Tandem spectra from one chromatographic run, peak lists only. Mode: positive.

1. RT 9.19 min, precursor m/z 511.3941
Large, above 25% of base peak:
511.3949
Medium, 5-25%:
142.9362; 392.1867; 441.3018; 106.9504; 226.9423; 442.3078; 509.3632; 233.1133; 236.9822

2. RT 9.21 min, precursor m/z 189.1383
Large, above 25% of base peak:
189.1366
Medium, 5-25%:
174.1308; 149.1160
Small, below 5%:
149.6292

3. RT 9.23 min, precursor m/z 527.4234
Large, above 25% of base peak:
527.4243
Medium, 5-25%:
226.9539; 525.4293; 524.8630; 273.1866; 493.5878; 495.3403; 284.8580; 508.3901; 525.2882

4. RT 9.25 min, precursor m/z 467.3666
Large, above 25% of base peak:
467.3691; 465.3747
Medium, 5-25%:
259.9622; 123.0369; 158.9651; 129.9905; 197.9832; 265.9624; 402.3099; 297.0030

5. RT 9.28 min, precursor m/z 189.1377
Large, above 25% of base peak:
189.1378
Medium, 5-25%:
149.9285; 103.9604; 147.9302; 160.1140; 172.1141

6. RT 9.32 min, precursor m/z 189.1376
Large, above 25% of base peak:
189.1378; 149.1193
Medium, 5-25%:
147.9422; 106.9034; 108.9046; 149.9314; 179.1806

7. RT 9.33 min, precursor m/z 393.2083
Large, above 25% of base peak:
393.2110; 391.3249; 158.9632
Medium, 5-25%:
149.0287; 226.9505; 90.9781; 350.3422; 281.1754; 325.1911; 255.9321

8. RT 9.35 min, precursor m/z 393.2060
Large, above 25% of base peak:
393.2095
Medium, 5-25%:
218.9152; 226.9431; 216.9296; 371.2817; 189.0008; 265.9526; 378.2437; 90.9781; 187.1475

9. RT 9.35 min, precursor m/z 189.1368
Large, above 25% of base peak:
189.1392
Medium, 5-25%:
149.1186; 147.9301; 150.1216; 146.9731; 175.1330; 174.1257; 80.9495

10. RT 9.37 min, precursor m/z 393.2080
Large, above 25% of base peak:
393.2109
Medium, 5-25%:
150.1338; 120.9862; 121.0321; 348.2986; 191.1740; 391.3136
Small, below 5%:
390.0116; 265.9494

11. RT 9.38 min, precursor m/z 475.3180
Large, above 25% of base peak:
475.3236; 200.9519; 406.3376; 473.3510
Medium, 5-25%:
406.3277; 405.3104; 270.9974; 158.9658; 336.9234; 473.4068

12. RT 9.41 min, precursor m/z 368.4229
Large, above 25% of base peak:
368.4253
Medium, 5-25%:
184.8920; 322.0836; 301.2065; 319.8551; 216.9179; 326.8767; 324.3342; 320.8739; 175.9585

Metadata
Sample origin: Homo sapiens
Acquired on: maXis
Sample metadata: extract: ethanol-water (1:1); time: 4 months after first collection (Time2); material: hand skin swab; method: maXis Impact, ESI positive
Data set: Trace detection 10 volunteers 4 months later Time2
